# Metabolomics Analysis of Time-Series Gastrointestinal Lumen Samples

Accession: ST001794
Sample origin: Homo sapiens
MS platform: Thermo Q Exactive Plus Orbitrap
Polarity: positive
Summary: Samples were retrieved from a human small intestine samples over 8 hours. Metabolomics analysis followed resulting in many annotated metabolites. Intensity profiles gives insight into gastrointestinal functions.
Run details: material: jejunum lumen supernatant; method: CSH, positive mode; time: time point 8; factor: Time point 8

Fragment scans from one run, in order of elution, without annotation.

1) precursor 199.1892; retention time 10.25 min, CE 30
#Ion m/z,Relative
74.097,1.0
83.086,0.7
100.076,0.6
199.189,100.0

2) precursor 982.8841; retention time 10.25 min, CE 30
#Ion m/z,Relative
85.101,11.5
102.128,100.0

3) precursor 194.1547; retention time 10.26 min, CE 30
#Ion m/z,Relative
98.060,0.9
135.045,2.4
194.155,100.0

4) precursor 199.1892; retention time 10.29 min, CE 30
#Ion m/z,Relative
74.097,0.9
83.086,0.6
100.076,0.7
199.189,100.0

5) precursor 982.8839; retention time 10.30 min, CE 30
#Ion m/z,Relative
85.101,9.9
102.128,100.0

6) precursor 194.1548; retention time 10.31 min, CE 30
#Ion m/z,Relative
135.045,2.8
194.155,100.0

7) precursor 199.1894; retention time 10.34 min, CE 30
#Ion m/z,Relative
74.097,0.8
199.189,100.0

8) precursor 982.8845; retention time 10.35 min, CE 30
#Ion m/z,Relative
85.102,9.4
102.128,100.0
200.942,1.4
282.822,1.2

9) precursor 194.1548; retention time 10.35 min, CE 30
#Ion m/z,Relative
98.061,1.0
135.045,2.7
194.155,100.0

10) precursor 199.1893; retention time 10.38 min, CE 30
#Ion m/z,Relative
74.097,1.0
100.076,0.6
199.189,100.0

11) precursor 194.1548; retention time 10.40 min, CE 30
#Ion m/z,Relative
98.060,0.8
135.045,2.1
194.155,100.0

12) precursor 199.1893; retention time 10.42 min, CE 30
#Ion m/z,Relative
74.097,1.0
84.089,0.6
100.076,0.6
199.189,100.0

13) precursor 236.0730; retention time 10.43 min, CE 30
#Ion m/z,Relative
95.049,3.9
104.071,31.0
141.001,22.3
219.048,100.0
236.072,20.6

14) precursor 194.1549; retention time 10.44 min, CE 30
#Ion m/z,Relative
98.060,0.8
135.045,2.5
194.155,100.0

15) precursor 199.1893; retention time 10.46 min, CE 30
#Ion m/z,Relative
74.097,1.0
199.189,100.0

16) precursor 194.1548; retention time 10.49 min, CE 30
#Ion m/z,Relative
98.060,1.1
135.045,2.3
194.155,100.0

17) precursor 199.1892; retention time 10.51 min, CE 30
#Ion m/z,Relative
74.097,0.8
83.085,0.7
199.189,100.0

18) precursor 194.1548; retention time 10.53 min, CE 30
#Ion m/z,Relative
98.060,1.0
135.045,2.1
194.155,100.0

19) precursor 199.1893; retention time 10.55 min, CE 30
#Ion m/z,Relative
74.097,0.9
199.189,100.0

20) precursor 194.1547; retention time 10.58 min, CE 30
#Ion m/z,Relative
98.060,1.1
135.045,2.1
194.155,100.0

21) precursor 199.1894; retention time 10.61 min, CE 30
#Ion m/z,Relative
74.097,1.1
83.086,0.6
111.118,0.6
199.189,100.0

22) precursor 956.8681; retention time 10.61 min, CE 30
#Ion m/z,Relative
74.097,100.0

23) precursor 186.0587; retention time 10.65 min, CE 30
#Ion m/z,Relative
84.960,0.8
93.058,1.0
106.066,6.1
168.048,1.7
186.059,100.0

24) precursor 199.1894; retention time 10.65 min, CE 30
#Ion m/z,Relative
74.097,0.9
83.086,0.6
199.189,100.0

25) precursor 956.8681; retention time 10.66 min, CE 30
#Ion m/z,Relative
74.097,100.0

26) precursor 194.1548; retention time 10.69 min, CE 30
#Ion m/z,Relative
98.060,1.0
135.044,2.4
194.155,100.0

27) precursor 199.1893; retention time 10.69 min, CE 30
#Ion m/z,Relative
74.097,1.2
199.189,100.0

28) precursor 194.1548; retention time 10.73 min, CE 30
#Ion m/z,Relative
98.060,0.8
135.045,2.4
194.155,100.0

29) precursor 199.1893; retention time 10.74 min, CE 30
#Ion m/z,Relative
74.097,0.7
83.086,0.6
199.189,100.0

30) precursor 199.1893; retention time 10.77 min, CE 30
#Ion m/z,Relative
74.096,1.1
199.189,100.0
